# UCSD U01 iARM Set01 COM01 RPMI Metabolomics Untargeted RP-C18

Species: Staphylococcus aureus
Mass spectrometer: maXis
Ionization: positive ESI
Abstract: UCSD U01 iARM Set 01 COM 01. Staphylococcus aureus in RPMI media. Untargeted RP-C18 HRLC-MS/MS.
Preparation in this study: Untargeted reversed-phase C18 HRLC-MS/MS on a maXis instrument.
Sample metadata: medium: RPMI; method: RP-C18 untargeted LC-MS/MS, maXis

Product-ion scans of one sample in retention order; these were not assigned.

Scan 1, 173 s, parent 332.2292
70.073 : 6; 72.089 : 13; 74.069 : 14; 84.089 : 8; 86.104 : 100; 87.107 : 6; 110.079 : 13; 118.094 : 18; 120.088 : 8; 129.110 : 9; 136.084 : 8; 142.132 : 19; 152.114 : 5; 155.126 : 6; 173.137 : 19; 183.121 : 5; 185.174 : 25; 187.154 : 25; 201.132 : 12; 215.149 : 6; 217.164 : 6; 219.143 : 37

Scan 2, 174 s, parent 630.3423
129.110 : 6; 147.085 : 17; 155.090 : 6; 186.132 : 5; 215.148 : 20; 227.112 : 6; 240.144 : 8; 244.139 : 100; 245.141 : 15; 272.171 : 7; 284.135 : 10; 369.205 : 8; 385.257 : 9; 387.215 : 8; 391.210 : 10; 415.232 : 24; 416.236 : 5; 630.343 : 27

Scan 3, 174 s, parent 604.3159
70.074 : 15; 116.079 : 18; 136.084 : 53; 169.143 : 54; 197.138 : 59; 227.113 : 76; 229.128 : 14; 233.139 : 65; 234.141 : 10; 245.124 : 16; 261.134 : 100; 262.137 : 19; 326.183 : 89; 327.186 : 17; 342.193 : 11; 360.205 : 43; 361.208 : 11; 441.249 : 33; 461.255 : 18; 489.251 : 82; 490.254 : 25; 604.317 : 75

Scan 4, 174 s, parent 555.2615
70.074 : 7; 120.089 : 17; 136.084 : 25; 211.154 : 5; 244.140 : 20; 245.124 : 100; 246.127 : 14; 283.155 : 14

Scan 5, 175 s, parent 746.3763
70.074 : 4; 147.121 : 4; 217.143 : 32; 218.146 : 5; 226.165 : 10; 244.141 : 8; 244.176 : 55; 245.139 : 4; 245.179 : 7; 259.085 : 10; 292.141 : 5; 328.145 : 4; 344.195 : 4; 356.140 : 7; 411.216 : 4; 475.217 : 8; 488.302 : 12; 503.212 : 4; 682.377 : 50; 683.380 : 21; 684.383 : 5; 746.377 : 100

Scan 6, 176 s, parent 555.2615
70.074 : 9; 120.089 : 19; 136.084 : 27; 244.139 : 6; 245.123 : 100; 246.127 : 13; 283.155 : 13

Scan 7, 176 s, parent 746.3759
70.073 : 4; 147.121 : 4; 217.143 : 33; 218.146 : 5; 226.165 : 9; 244.176 : 58; 245.138 : 4; 245.179 : 7; 259.085 : 11; 292.140 : 5; 328.144 : 4; 356.140 : 7; 411.216 : 4; 475.216 : 8; 488.302 : 12; 489.304 : 3; 503.211 : 4; 682.376 : 51; 683.379 : 21; 684.381 : 5; 743.422 : 4; 746.376 : 100

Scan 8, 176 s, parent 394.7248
70.073 : 84; 84.053 : 59; 84.088 : 29; 86.104 : 89; 102.063 : 54; 110.079 : 82; 120.089 : 46; 129.111 : 55; 132.110 : 42; 157.117 : 32; 164.127 : 31; 197.138 : 44; 209.149 : 67; 227.113 : 42; 229.165 : 83; 237.144 : 32; 241.139 : 100; 258.166 : 64; 269.135 : 46; 286.162 : 93; 332.222 : 42; 371.251 : 78

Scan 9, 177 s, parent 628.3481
70.074 : 5; 127.095 : 5; 155.090 : 20; 186.132 : 20; 187.080 : 8; 214.128 : 6; 215.148 : 6; 243.144 : 14; 244.140 : 12; 256.140 : 7; 261.155 : 5; 284.135 : 43; 285.138 : 7; 302.146 : 7; 318.177 : 7; 397.221 : 6; 415.232 : 100; 416.235 : 24

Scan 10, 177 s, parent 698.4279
70.074 : 7; 143.126 : 8; 171.122 : 9; 183.158 : 35; 199.117 : 9; 211.154 : 48; 215.148 : 15; 217.128 : 66; 218.130 : 8; 244.139 : 10; 268.176 : 24; 294.192 : 19; 312.203 : 100; 313.206 : 17; 318.177 : 43; 319.180 : 7; 383.242 : 13; 482.313 : 23; 483.316 : 8; 510.307 : 6; 528.319 : 52; 529.323 : 18

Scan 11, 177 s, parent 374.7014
70.074 : 22; 84.052 : 9; 84.089 : 9; 102.063 : 8; 104.061 : 11; 120.089 : 15; 122.068 : 10; 129.110 : 18; 130.095 : 19; 140.079 : 9; 147.121 : 40; 167.090 : 90; 168.093 : 9; 185.101 : 44; 186.104 : 5; 217.143 : 32; 218.147 : 6; 226.165 : 13; 233.105 : 19; 244.176 : 100; 245.139 : 10; 245.179 : 14

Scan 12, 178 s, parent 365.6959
70.074 : 52; 84.052 : 13; 84.089 : 24; 86.104 : 18; 104.060 : 12; 110.079 : 33; 116.078 : 10; 120.088 : 30; 128.115 : 11; 129.111 : 49; 130.093 : 17; 136.085 : 21; 147.121 : 44; 156.085 : 11; 167.091 : 100; 173.136 : 22; 183.158 : 10; 217.142 : 28; 226.164 : 17; 244.175 : 85; 245.180 : 10; 294.176 : 10

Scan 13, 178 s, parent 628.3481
70.073 : 6; 102.063 : 5; 127.094 : 5; 148.069 : 4; 155.090 : 22; 186.133 : 21; 187.080 : 9; 197.138 : 10; 214.127 : 5; 243.144 : 16; 244.141 : 8; 244.176 : 11; 256.139 : 7; 259.103 : 8; 261.154 : 5; 284.135 : 47; 285.138 : 9; 302.147 : 7; 318.178 : 7; 397.221 : 6; 415.232 : 100; 416.235 : 24

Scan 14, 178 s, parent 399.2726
70.073 : 28; 72.089 : 7; 86.104 : 13; 110.079 : 6; 116.079 : 7; 129.110 : 7; 139.095 : 8; 143.126 : 30; 156.086 : 4; 156.110 : 4; 167.090 : 5; 171.122 : 9; 183.158 : 12; 201.133 : 11; 212.112 : 5; 213.132 : 6; 215.149 : 6; 229.164 : 100; 230.167 : 12

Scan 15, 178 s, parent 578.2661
70.074 : 33; 120.089 : 45; 127.095 : 65; 132.110 : 23; 136.084 : 30; 175.099 : 97; 183.158 : 89; 203.094 : 48; 211.154 : 78; 217.092 : 24; 217.142 : 66; 223.165 : 46; 226.128 : 28; 229.164 : 24; 245.138 : 42; 251.160 : 33; 316.198 : 39; 326.219 : 23; 331.173 : 56; 428.227 : 100; 429.230 : 27; 575.300 : 25

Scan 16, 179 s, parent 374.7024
70.074 : 26; 84.053 : 11; 84.089 : 10; 102.063 : 9; 104.061 : 13; 120.089 : 16; 122.069 : 12; 129.111 : 19; 130.095 : 21; 140.079 : 11; 147.122 : 43; 167.091 : 94; 168.093 : 10; 185.102 : 45; 186.104 : 5; 217.144 : 34; 218.147 : 5; 226.165 : 13; 233.106 : 18; 244.176 : 100; 245.140 : 9; 245.179 : 13

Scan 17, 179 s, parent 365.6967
70.074 : 58; 84.053 : 9; 84.089 : 20; 86.105 : 22; 104.061 : 11; 110.079 : 26; 116.078 : 8; 120.089 : 25; 129.111 : 35; 130.095 : 23; 136.084 : 9; 147.122 : 36; 155.091 : 8; 156.087 : 12; 167.091 : 100; 169.144 : 10; 173.138 : 11; 217.142 : 31; 222.169 : 8; 226.166 : 19; 244.176 : 78; 253.141 : 8

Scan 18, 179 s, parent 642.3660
70.074 : 7; 115.095 : 10; 118.095 : 5; 143.127 : 5; 198.133 : 19; 226.129 : 77; 227.132 : 10; 229.128 : 5; 258.119 : 6; 355.174 : 36; 356.176 : 8; 357.189 : 12; 358.178 : 4; 375.201 : 9; 454.245 : 5; 455.230 : 15; 472.256 : 100; 473.259 : 28; 525.284 : 6

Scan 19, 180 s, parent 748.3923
70.074 : 5; 147.121 : 7; 217.143 : 26; 226.129 : 7; 226.165 : 11; 233.106 : 11; 244.176 : 100; 245.139 : 13; 245.179 : 13; 261.101 : 21; 284.136 : 6; 358.156 : 11; 391.248 : 8; 397.223 : 6; 472.255 : 16; 488.303 : 35; 489.306 : 11; 643.351 : 8; 682.377 : 11; 730.382 : 7; 746.377 : 24; 748.393 : 75

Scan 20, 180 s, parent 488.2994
70.074 : 35; 86.105 : 20; 110.079 : 10; 120.089 : 49; 126.064 : 10; 129.110 : 17; 147.085 : 23; 155.091 : 11; 183.158 : 14; 201.134 : 10; 211.155 : 9; 215.150 : 13; 217.143 : 59; 218.146 : 10; 226.165 : 9; 227.112 : 10; 229.165 : 18; 244.140 : 100; 244.175 : 25; 245.139 : 44; 341.195 : 74; 342.199 : 18

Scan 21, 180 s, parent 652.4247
147.085 : 11; 169.143 : 16; 185.175 : 7; 197.138 : 11; 213.170 : 13; 244.140 : 100; 245.143 : 14; 310.225 : 16; 409.296 : 5; 440.267 : 15; 441.270 : 4

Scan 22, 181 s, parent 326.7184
70.074 : 56; 72.089 : 27; 84.053 : 11; 86.105 : 38; 115.095 : 5; 130.058 : 54; 147.085 : 88; 148.088 : 5; 169.143 : 72; 170.146 : 6; 183.159 : 13; 185.175 : 61; 186.178 : 6; 197.139 : 17; 211.154 : 12; 213.170 : 31; 214.174 : 4; 227.113 : 31; 244.140 : 100; 245.143 : 11; 282.229 : 5; 310.226 : 9

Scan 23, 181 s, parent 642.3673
70.074 : 10; 115.095 : 13; 118.094 : 5; 143.127 : 6; 198.134 : 23; 226.129 : 86; 227.131 : 12; 229.130 : 6; 244.140 : 25; 258.120 : 8; 341.195 : 6; 355.175 : 40; 356.177 : 8; 357.190 : 13; 358.178 : 5; 375.202 : 10; 415.233 : 7; 454.246 : 5; 455.231 : 17; 472.257 : 100; 473.259 : 27; 525.284 : 6

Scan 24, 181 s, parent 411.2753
70.074 : 14; 86.105 : 4; 98.105 : 9; 112.120 : 14; 113.080 : 5; 141.148 : 14; 153.112 : 100; 154.115 : 11; 169.143 : 55; 170.145 : 5; 181.107 : 30; 197.139 : 39; 198.142 : 6; 215.150 : 79; 216.153 : 11; 298.189 : 49; 299.192 : 8

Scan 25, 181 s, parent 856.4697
155.091 : 5; 186.134 : 8; 214.129 : 6; 284.136 : 49; 285.139 : 7; 369.228 : 17; 397.223 : 48; 398.226 : 10; 468.299 : 6; 496.294 : 25; 497.254 : 7; 497.296 : 7; 610.341 : 13; 611.344 : 5; 625.340 : 4; 643.352 : 100; 644.355 : 37; 645.356 : 7; 709.412 : 8; 856.470 : 28

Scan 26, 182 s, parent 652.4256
70.074 : 5; 147.086 : 15; 169.143 : 20; 185.175 : 9; 197.139 : 14; 213.170 : 17; 227.114 : 4; 244.141 : 100; 245.143 : 17; 310.226 : 20; 311.229 : 4; 409.297 : 6; 440.267 : 18; 441.270 : 5

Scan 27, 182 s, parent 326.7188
70.074 : 74; 71.077 : 4; 72.090 : 32; 84.053 : 14; 86.105 : 47; 115.095 : 5; 130.059 : 62; 147.086 : 91; 148.089 : 5; 169.143 : 76; 170.147 : 9; 183.159 : 13; 185.175 : 66; 186.178 : 6; 197.139 : 20; 211.155 : 13; 213.170 : 35; 227.114 : 32; 244.141 : 100; 245.144 : 11; 282.230 : 5; 310.226 : 8

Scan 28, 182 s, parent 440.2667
70.074 : 50; 84.053 : 24; 84.089 : 24; 86.105 : 27; 115.095 : 19; 120.089 : 16; 129.111 : 96; 130.059 : 27; 136.085 : 83; 147.086 : 58; 148.071 : 22; 169.143 : 43; 197.139 : 26; 217.144 : 22; 226.129 : 48; 227.114 : 28; 244.141 : 100; 245.143 : 26; 256.178 : 27; 292.179 : 21; 294.193 : 18; 391.249 : 40

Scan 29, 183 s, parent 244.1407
70.074 : 14; 84.053 : 100; 85.056 : 7; 86.106 : 51; 87.109 : 6; 130.057 : 21; 130.097 : 7; 132.111 : 16

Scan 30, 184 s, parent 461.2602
70.074 : 14; 101.080 : 5; 157.107 : 45; 158.110 : 4; 183.160 : 5; 205.111 : 24; 229.166 : 100; 230.169 : 16

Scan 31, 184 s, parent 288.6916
70.074 : 14; 86.105 : 6; 110.080 : 100; 111.083 : 7; 116.079 : 25; 138.075 : 5; 178.144 : 40; 179.147 : 6; 206.139 : 5; 223.166 : 44; 224.170 : 6; 251.162 : 18

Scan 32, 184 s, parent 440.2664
70.074 : 56; 84.089 : 26; 86.105 : 45; 110.080 : 45; 120.090 : 43; 129.111 : 82; 130.095 : 29; 136.085 : 69; 143.128 : 32; 147.086 : 25; 147.121 : 34; 169.144 : 42; 197.137 : 24; 199.119 : 59; 217.144 : 72; 226.129 : 25; 227.114 : 100; 244.142 : 38; 245.141 : 44; 246.194 : 33; 326.185 : 31; 391.250 : 34

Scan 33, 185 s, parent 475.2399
70.074 : 14; 104.061 : 4; 153.076 : 5; 171.086 : 33; 183.160 : 6; 219.091 : 21; 229.166 : 100; 230.169 : 16

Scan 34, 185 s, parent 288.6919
70.074 : 16; 86.105 : 7; 95.069 : 5; 110.080 : 100; 111.083 : 6; 116.079 : 23; 138.075 : 5; 178.144 : 42; 179.147 : 5; 206.140 : 5; 223.167 : 45; 224.170 : 5; 251.162 : 17

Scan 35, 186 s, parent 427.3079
70.074 : 14; 72.090 : 5; 86.105 : 11; 169.143 : 5; 185.175 : 14; 215.150 : 100; 216.153 : 14

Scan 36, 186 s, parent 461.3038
70.074 : 21; 86.105 : 11; 101.079 : 7; 104.061 : 6; 110.080 : 40; 120.089 : 8; 157.107 : 45; 158.109 : 4; 178.145 : 14; 183.158 : 13; 201.134 : 11; 205.111 : 24; 211.154 : 7; 217.145 : 7; 223.166 : 38; 224.169 : 6; 229.134 : 7; 229.166 : 100; 230.169 : 14; 251.162 : 22

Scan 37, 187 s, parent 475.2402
70.074 : 16; 104.062 : 4; 153.076 : 5; 171.086 : 34; 183.160 : 6; 219.091 : 22; 229.166 : 100; 230.169 : 16

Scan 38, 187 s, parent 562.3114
70.074 : 5; 104.062 : 11; 130.095 : 5; 175.118 : 10; 185.103 : 21; 203.114 : 13; 229.166 : 100; 230.169 : 14; 316.146 : 5; 360.211 : 9

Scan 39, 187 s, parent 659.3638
70.074 : 5; 171.123 : 4; 217.145 : 21; 245.126 : 100; 246.129 : 13; 268.178 : 11; 387.255 : 4; 392.198 : 7; 415.251 : 4; 489.253 : 20; 490.257 : 6

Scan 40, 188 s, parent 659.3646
70.074 : 6; 171.123 : 4; 217.145 : 23; 245.126 : 100; 246.129 : 13; 268.178 : 10; 392.198 : 7; 489.254 : 18; 490.257 : 6

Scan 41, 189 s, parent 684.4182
86.105 : 8; 185.175 : 4; 213.098 : 7; 215.150 : 15; 230.125 : 100; 231.128 : 12; 243.146 : 87; 244.149 : 12; 329.197 : 8; 356.234 : 50; 357.236 : 11; 427.309 : 6; 455.305 : 13; 684.419 : 4

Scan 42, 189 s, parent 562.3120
70.074 : 7; 104.062 : 13; 130.096 : 6; 175.118 : 12; 185.103 : 21; 203.114 : 14; 229.167 : 100; 230.170 : 14; 316.147 : 5; 360.211 : 8

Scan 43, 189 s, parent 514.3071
70.074 : 8; 72.090 : 4; 159.087 : 14; 183.160 : 4; 187.082 : 13; 229.166 : 100; 230.170 : 15

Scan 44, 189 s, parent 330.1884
70.074 : 100; 72.090 : 33; 84.053 : 13; 102.064 : 10; 110.080 : 15; 120.090 : 75; 130.061 : 20; 141.112 : 45; 143.128 : 53; 148.070 : 19; 169.108 : 33; 169.144 : 12; 171.123 : 46; 174.138 : 8; 197.138 : 7; 217.145 : 100; 218.149 : 13; 225.109 : 7; 227.115 : 18; 245.126 : 84; 246.131 : 9; 268.178 : 13

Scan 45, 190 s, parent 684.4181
86.105 : 10; 185.175 : 5; 213.098 : 7; 215.150 : 18; 230.125 : 100; 231.128 : 12; 243.146 : 95; 244.149 : 13; 329.196 : 8; 356.233 : 48; 357.236 : 11; 427.309 : 6; 455.305 : 11

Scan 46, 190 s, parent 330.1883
70.074 : 100; 72.090 : 33; 84.053 : 14; 86.104 : 6; 102.064 : 9; 110.081 : 6; 116.080 : 6; 120.090 : 67; 121.094 : 6; 130.059 : 10; 141.111 : 33; 143.128 : 44; 148.070 : 14; 169.107 : 24; 169.143 : 9; 171.123 : 34; 217.145 : 60; 218.148 : 7; 227.114 : 10; 245.127 : 55; 246.130 : 6; 268.179 : 9

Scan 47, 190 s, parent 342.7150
70.074 : 25; 72.090 : 7; 84.053 : 4; 86.105 : 97; 102.063 : 10; 110.080 : 9; 116.079 : 4; 133.070 : 8; 183.158 : 10; 185.175 : 15; 197.138 : 6; 211.155 : 5; 213.098 : 18; 215.151 : 100; 216.153 : 10; 230.124 : 16; 243.146 : 68; 244.149 : 7

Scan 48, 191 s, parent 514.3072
70.074 : 11; 72.090 : 5; 86.105 : 5; 129.111 : 4; 159.087 : 14; 183.160 : 7; 187.082 : 13; 226.129 : 5; 229.166 : 100; 230.169 : 17

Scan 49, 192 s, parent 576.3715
70.074 : 10; 110.080 : 39; 116.080 : 15; 138.076 : 7; 147.086 : 8; 178.144 : 19; 183.160 : 64; 184.163 : 8; 211.155 : 78; 212.158 : 11; 223.167 : 100; 224.170 : 14; 229.166 : 17; 244.142 : 31; 245.127 : 16; 251.163 : 80; 252.166 : 13; 326.222 : 38; 327.225 : 9; 436.249 : 7; 461.306 : 14; 576.373 : 21

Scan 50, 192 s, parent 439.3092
70.074 : 24; 86.105 : 13; 98.069 : 9; 110.079 : 4; 120.090 : 4; 126.064 : 7; 129.112 : 8; 169.143 : 5; 183.160 : 24; 211.155 : 15; 229.166 : 100; 230.169 : 16; 244.176 : 4; 326.222 : 77; 327.223 : 15

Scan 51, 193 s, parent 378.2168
70.074 : 100; 86.105 : 76; 115.059 : 18; 120.090 : 14; 125.080 : 23; 130.074 : 21; 147.085 : 16; 157.071 : 50; 167.092 : 95; 173.139 : 47; 175.081 : 40; 183.160 : 22; 184.118 : 51; 195.089 : 26; 201.134 : 33; 203.077 : 35; 212.114 : 75; 229.166 : 92; 230.170 : 15; 239.151 : 17; 244.141 : 15; 309.159 : 48

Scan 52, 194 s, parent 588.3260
70.074 : 15; 120.090 : 9; 166.096 : 31; 169.144 : 87; 170.147 : 11; 181.108 : 18; 183.160 : 6; 197.140 : 69; 198.142 : 9; 199.119 : 6; 209.104 : 20; 211.155 : 6; 229.130 : 5; 263.152 : 100; 264.155 : 17; 326.186 : 55; 327.189 : 11; 374.187 : 10; 392.198 : 9; 588.326 : 20

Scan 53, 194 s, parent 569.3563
70.074 : 11; 115.096 : 4; 129.112 : 9; 133.070 : 9; 198.135 : 7; 213.099 : 17; 226.131 : 38; 227.134 : 4; 230.126 : 100; 231.128 : 13; 243.149 : 5; 339.218 : 22; 340.221 : 4; 440.270 : 5; 468.265 : 37; 469.268 : 9; 553.357 : 4

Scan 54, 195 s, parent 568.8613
70.074 : 11; 129.112 : 10; 133.071 : 8; 198.135 : 7; 213.099 : 17; 226.131 : 36; 227.134 : 5; 230.126 : 100; 231.129 : 13; 243.149 : 5; 339.219 : 21; 340.221 : 4; 440.269 : 5; 468.266 : 35; 469.269 : 10

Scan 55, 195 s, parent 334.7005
70.074 : 47; 86.105 : 44; 88.048 : 7; 125.080 : 22; 139.097 : 6; 141.112 : 24; 156.113 : 51; 167.092 : 48; 168.094 : 6; 183.124 : 9; 183.161 : 11; 184.118 : 23; 195.088 : 18; 201.135 : 100; 202.138 : 10; 212.115 : 44; 229.167 : 40; 239.152 : 11; 263.154 : 6; 264.149 : 6; 267.147 : 6; 309.161 : 20

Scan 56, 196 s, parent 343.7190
70.074 : 66; 112.096 : 36; 113.080 : 6; 120.090 : 11; 127.096 : 22; 140.091 : 7; 142.109 : 6; 152.092 : 5; 154.108 : 10; 155.092 : 25; 157.119 : 15; 169.120 : 62; 170.123 : 6; 186.146 : 37; 197.115 : 33; 214.142 : 100; 215.145 : 12; 217.145 : 17; 229.167 : 30; 294.169 : 5; 310.212 : 5; 311.198 : 13

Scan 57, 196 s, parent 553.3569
70.074 : 5; 86.105 : 4; 155.128 : 4; 200.151 : 28; 228.147 : 8; 229.167 : 74; 230.170 : 10; 326.223 : 100; 327.226 : 22

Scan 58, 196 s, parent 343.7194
70.075 : 58; 110.081 : 7; 112.096 : 35; 113.080 : 6; 120.090 : 11; 127.097 : 21; 140.092 : 7; 154.108 : 9; 155.092 : 22; 156.088 : 11; 157.119 : 17; 164.093 : 9; 169.119 : 54; 186.146 : 39; 197.115 : 32; 214.142 : 100; 215.146 : 12; 217.145 : 20; 225.113 : 9; 229.168 : 25; 310.213 : 7; 311.199 : 14

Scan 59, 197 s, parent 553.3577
70.075 : 5; 86.106 : 5; 155.129 : 5; 183.124 : 4; 186.135 : 7; 200.151 : 27; 228.147 : 9; 229.167 : 76; 230.170 : 11; 326.223 : 100; 327.227 : 21

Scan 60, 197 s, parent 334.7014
70.074 : 52; 86.105 : 59; 110.081 : 17; 116.081 : 8; 120.089 : 10; 125.080 : 24; 130.073 : 10; 141.113 : 23; 156.112 : 57; 166.072 : 13; 167.093 : 50; 174.138 : 12; 183.126 : 10; 184.116 : 23; 195.087 : 17; 201.136 : 100; 212.116 : 58; 213.102 : 9; 229.169 : 38; 230.171 : 8; 239.153 : 12; 309.165 : 15

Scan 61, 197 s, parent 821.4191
226.131 : 6; 267.130 : 7; 295.126 : 5; 323.187 : 9; 351.220 : 7; 392.182 : 9; 428.234 : 5; 430.249 : 9; 527.305 : 100; 528.308 : 29; 529.310 : 5; 821.421 : 19

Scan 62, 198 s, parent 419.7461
70.074 : 48; 120.090 : 12; 127.097 : 16; 133.071 : 14; 138.138 : 6; 155.093 : 100; 156.095 : 10; 183.161 : 44; 184.163 : 7; 213.100 : 26; 217.146 : 57; 218.149 : 9; 230.126 : 73; 231.130 : 10; 240.184 : 17; 245.142 : 33; 252.148 : 28; 302.165 : 7; 337.240 : 39; 338.243 : 9; 365.235 : 13; 399.222 : 21

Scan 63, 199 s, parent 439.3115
70.074 : 22; 86.106 : 18; 98.070 : 5; 116.080 : 22; 183.161 : 100; 184.164 : 14; 185.176 : 5; 211.157 : 88; 212.159 : 12; 229.168 : 49; 230.170 : 8; 324.244 : 10; 326.223 : 13; 439.311 : 7
